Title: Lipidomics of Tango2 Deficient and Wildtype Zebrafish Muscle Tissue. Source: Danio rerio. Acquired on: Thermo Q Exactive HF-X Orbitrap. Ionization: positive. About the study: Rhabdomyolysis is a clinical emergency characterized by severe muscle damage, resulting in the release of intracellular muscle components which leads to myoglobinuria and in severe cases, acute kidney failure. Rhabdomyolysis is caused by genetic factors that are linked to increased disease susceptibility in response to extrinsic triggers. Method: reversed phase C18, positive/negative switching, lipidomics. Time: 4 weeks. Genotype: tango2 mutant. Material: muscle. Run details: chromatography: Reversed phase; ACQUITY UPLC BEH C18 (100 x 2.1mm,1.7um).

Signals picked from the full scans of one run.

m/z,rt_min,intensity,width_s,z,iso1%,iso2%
933.7882,14.99,1.8e7,8,1,64,-
955.7737,14.99,1.7e7,8,1,67,-
649.5195,14.99,1.2e7,8,1,57,-
971.7476,14.99,6.6e6,11,1,77,-
1012.0408,14.99,3.0e6,9,1,93,-
1006.8440,14.99,3.0e6,7,-,-,-
1734.5388,14.99,1.9e6,11,1,80,-
545.4572,14.99,1.3e6,13,-,-,-
493.1311,14.99,1.2e6,15,-,-,-
1513.4668,15.01,1.1e7,7,1,119,99
959.8020,15.01,4.5e6,13,-,-,-
647.5045,15.01,3.5e6,9,-,-,-
985.8187,15.01,3.0e6,8,1,70,-
1456.0229,15.01,2.8e6,52,-,-,-
958.8821,15.01,2.3e6,16,-,-,-
1471.0385,15.01,1.6e6,16,-,-,-
429.0892,15.01,1.5e6,13,-,-,-
623.5616,15.03,9.7e6,5,-,-,-
1512.4654,15.03,7.0e6,5,-,-,-
595.5303,15.03,4.5e6,5,-,-,-
759.6739,15.03,2.6e6,175,-,-,-
716.6334,15.03,2.2e6,5,-,-,-
615.5354,15.05,1.6e7,13,1,48,-
883.7169,15.05,1.3e7,11,1,55,18
653.5508,15.05,1.1e7,16,1,46,-
918.8113,15.05,8.9e6,12,1,49,-
679.5661,15.05,6.1e6,8,1,42,-
845.7569,15.05,2.9e6,11,-,-,-
1008.8588,15.05,2.3e6,11,-,-,-
1479.0157,15.05,1.4e6,7,-,-,-
1800.4885,15.05,1.4e6,11,-,-,-
841.7264,15.08,2.1e7,12,1,60,-
909.7320,15.08,1.3e7,12,1,66,28
815.7113,15.08,9.6e6,11,1,61,17
935.8056,15.08,8.4e6,15,-,-,-
957.7864,15.08,7.7e6,15,1,72,-
857.7013,15.08,6.2e6,11,1,54,-
831.6859,15.08,3.2e6,7,1,50,-
593.5509,15.10,2.0e7,12,1,43,11
369.3520,15.10,1.1e7,11,1,31,-
944.8271,15.10,8.9e6,11,1,68,27
1028.8648,15.10,7.2e6,11,1,73,-
1078.8803,15.10,3.8e6,7,-,-,-
975.8035,15.10,3.1e6,8,-,-,-
944.7747,15.10,2.6e6,19,-,-,-
1014.8520,15.10,2.4e6,11,-,-,-
974.7658,15.10,2.0e6,28,-,-,-
703.6278,15.10,1.9e6,160,-,-,-
1080.8922,15.10,1.7e6,9,-,-,-
1036.0803,15.10,1.6e6,5,-,-,-
637.5199,15.10,1.5e6,9,-,-,-
432.1271,15.10,1.2e6,5,-,-,-
617.5512,15.12,1.4e7,15,1,41,-
935.7479,15.12,3.9e6,12,1,62,-
970.8450,15.12,2.8e6,9,1,79,-
943.7709,15.12,2.7e6,35,-,-,-
561.5249,15.12,1.9e6,7,-,-,-
1053.0774,15.12,1.6e6,15,-,-,-
919.7730,15.14,9.8e6,12,-,-,-
1052.8657,15.14,4.3e6,7,1,70,-
970.7906,15.14,1.6e6,9,-,-,-
964.8345,15.17,2.0e7,12,1,71,-
942.0001,15.17,9.0e6,7,1,78,-
959.0288,15.17,3.8e6,7,-,-,-
947.8007,15.17,2.1e6,11,-,-,-
563.5415,15.17,1.4e6,5,-,-,-
1586.4840,15.19,6.8e6,7,1,155,-
1024.0790,15.19,3.3e6,11,-,-,-
945.7865,15.19,2.5e6,24,-,-,-
1052.0735,15.19,2.3e6,15,-,-,-
949.8117,15.19,2.0e6,8,-,-,-
838.5607,15.19,1.6e6,51,-,-,-
1356.3711,15.19,1.3e6,15,-,-,-
945.8728,15.21,4.2e6,12,1,78,-
643.5666,15.21,2.1e6,28,-,-,-
806.5711,15.21,1.8e6,48,-,-,-
265.2527,15.21,1.5e6,8,-,-,-
1022.0660,15.21,1.4e6,9,-,-,-
1041.9311,15.21,1.4e6,21,-,-,-
865.7837,15.23,2.1e7,5,1,69,29
891.8030,15.23,1.9e7,5,1,43,15
958.8423,15.23,1.8e7,13,1,73,28
990.8485,15.23,1.6e7,8,1,74,-
859.7750,15.23,1.6e7,9,-,-,-
1735.5750,15.23,5.8e6,7,1,108,74
645.5823,15.23,5.4e6,11,1,52,-
339.2898,15.23,5.2e6,9,-,-,-
1040.8642,15.23,3.6e6,7,-,-,-
960.8967,15.23,3.6e6,8,1,55,-
1057.0979,15.23,2.1e6,8,-,-,-
871.7168,15.25,2.1e7,8,1,65,25
906.8182,15.25,1.5e7,8,1,42,-
839.7663,15.25,1.2e7,7,1,58,34
1714.5105,15.25,6.1e6,8,1,101,62
1740.5265,15.25,5.7e6,8,1,111,80
1709.5568,15.25,4.6e6,7,1,133,95
833.7604,15.25,4.5e6,7,-,-,-
1725.5692,15.25,4.0e6,7,1,67,-
1766.5423,15.25,3.9e6,7,1,102,74
1698.5355,15.25,3.9e6,7,1,105,71
1684.5439,15.25,3.3e6,7,-,-,-
920.8604,15.25,3.3e6,7,-,-,-
1750.5705,15.25,3.2e6,9,1,118,79
1761.5885,15.25,3.0e6,8,1,166,84
986.9113,15.25,2.8e6,8,-,-,-
968.8472,15.25,2.4e6,8,1,49,-
1793.5656,15.25,2.2e6,5,-,-,-
1672.5219,15.25,2.0e6,5,-,-,-
259.1057,15.25,1.3e6,160,-,-,-
829.7268,15.28,2.1e7,7,1,61,16
885.7917,15.28,2.0e7,11,-,-,-
942.8256,15.28,5.1e6,7,-,-,-
619.6138,15.28,4.7e6,7,-,-,-
1688.4943,15.28,3.5e6,5,-,-,-
646.6335,15.28,2.6e6,236,-,-,-
1075.1097,15.28,2.1e6,8,1,104,-
972.8967,15.28,1.9e6,17,-,-,-
1653.4506,15.28,1.5e6,11,-,-,-
657.5819,15.30,1.6e7,11,1,49,-
701.6199,15.30,1.1e7,367,-,-,-
959.8031,15.30,7.5e6,12,1,70,-
845.7009,15.30,7.4e6,7,1,74,-
937.8221,15.30,6.6e6,12,-,-,-
813.7531,15.30,4.9e6,7,1,54,-
975.7767,15.30,3.3e6,15,1,78,-
1017.8723,15.30,2.2e6,13,-,-,-
1141.8932,15.30,1.4e6,9,-,-,-
659.5976,15.32,1.1e7,12,1,44,-
655.5670,15.32,9.9e6,12,1,50,-
987.8331,15.32,2.4e6,12,1,80,-
386.3427,15.32,2.4e6,158,-,-,-
1010.8761,15.32,1.8e6,11,-,-,-
933.7879,15.34,1.8e7,13,1,68,-
911.8060,15.34,9.8e6,13,-,-,-
949.7621,15.34,6.5e6,13,1,84,43
1054.0877,15.34,2.3e6,23,1,105,-
218.8796,15.34,2.1e6,16,-,-,-
1066.8805,15.34,1.6e6,5,-,-,-
650.5232,15.34,1.3e6,9,-,-,-
1030.8812,15.37,1.5e7,8,1,69,-
983.8060,15.37,6.2e6,8,1,58,-
1660.5032,15.37,5.2e6,5,1,155,-
961.8166,15.37,5.2e6,9,-,-,-
921.8333,15.37,3.9e6,11,-,-,-
999.7780,15.37,2.8e6,7,-,-,-
705.5828,15.37,2.6e6,5,-,-,-
854.7895,15.37,2.3e6,8,-,-,-
1001.7905,15.37,1.7e6,11,-,-,-
340.3944,15.37,1.4e6,138,-,-,-
1173.1858,15.37,1.1e6,9,-,-,-
623.5618,15.39,1.4e7,7,1,40,-
651.5928,15.39,7.1e6,7,-,-,-
844.7459,15.39,7.0e6,13,-,-,-
924.8611,15.39,5.0e6,5,-,-,-
860.7200,15.39,2.3e6,8,-,-,-
788.6151,15.39,1.3e6,64,-,-,-
878.7316,15.39,1.3e6,8,-,-,-
911.7479,15.41,8.6e6,13,1,65,28
946.8416,15.41,6.4e6,12,1,61,21
1054.8824,15.41,3.5e6,9,1,69,-
1010.8281,15.41,1.7e6,8,-,-,-
836.5459,15.41,1.2e6,144,-,-,-
885.7325,15.43,8.5e6,11,1,67,-
867.8158,15.43,7.0e6,12,1,18,-
920.8284,15.43,5.3e6,11,-,-,-
563.5405,15.43,3.7e6,15,1,43,-
985.8195,15.43,2.7e6,13,1,78,-
616.5393,15.43,1.7e6,11,-,-,-
707.5990,15.43,1.6e6,17,-,-,-
595.4732,15.43,1.3e6,16,-,-,-
922.8389,15.43,1.1e6,7,-,-,-
561.9183,15.43,1.1e6,15,-,-,-
1078.1268,15.43,1.0e6,9,-,-,-
568.5301,15.43,1.0e6,5,-,-,-
619.5671,15.46,1.2e7,12,1,45,-
957.8436,15.46,6.6e6,7,-,-,-
859.7169,15.46,3.8e6,9,-,-,-
972.8602,15.46,2.4e6,9,1,67,-
738.7343,15.46,2.0e6,9,-,-,-
828.7715,15.46,1.2e6,8,-,-,-
593.5509,15.48,1.8e7,16,1,39,9
617.5515,15.48,1.6e7,16,1,45,-
843.7433,15.48,1.0e7,13,-,-,-
921.7892,15.48,7.7e6,15,-,-,-
537.5251,15.48,3.4e6,7,1,36,-
937.7640,15.48,2.8e6,13,1,80,-
561.5252,15.48,2.6e6,8,-,-,-
1094.1224,15.48,1.7e6,16,-,-,-
589.5562,15.48,1.3e6,8,-,-,-
228.2327,15.48,1.0e6,15,-,-,-
1022.9871,15.50,3.4e6,7,1,57,-
1082.9130,15.50,1.5e6,16,-,-,-
645.5831,15.52,7.1e6,9,1,44,-
1322.3088,15.52,2.8e6,5,-,-,-
963.7792,15.52,1.7e6,8,-,-,-
1335.3384,15.52,1.1e6,8,-,-,-
680.6348,15.55,8.6e6,7,-,-,-
984.0478,15.55,8.3e6,7,1,73,24
647.5983,15.55,6.2e6,11,1,45,-
1735.5219,15.55,5.4e6,5,1,119,-
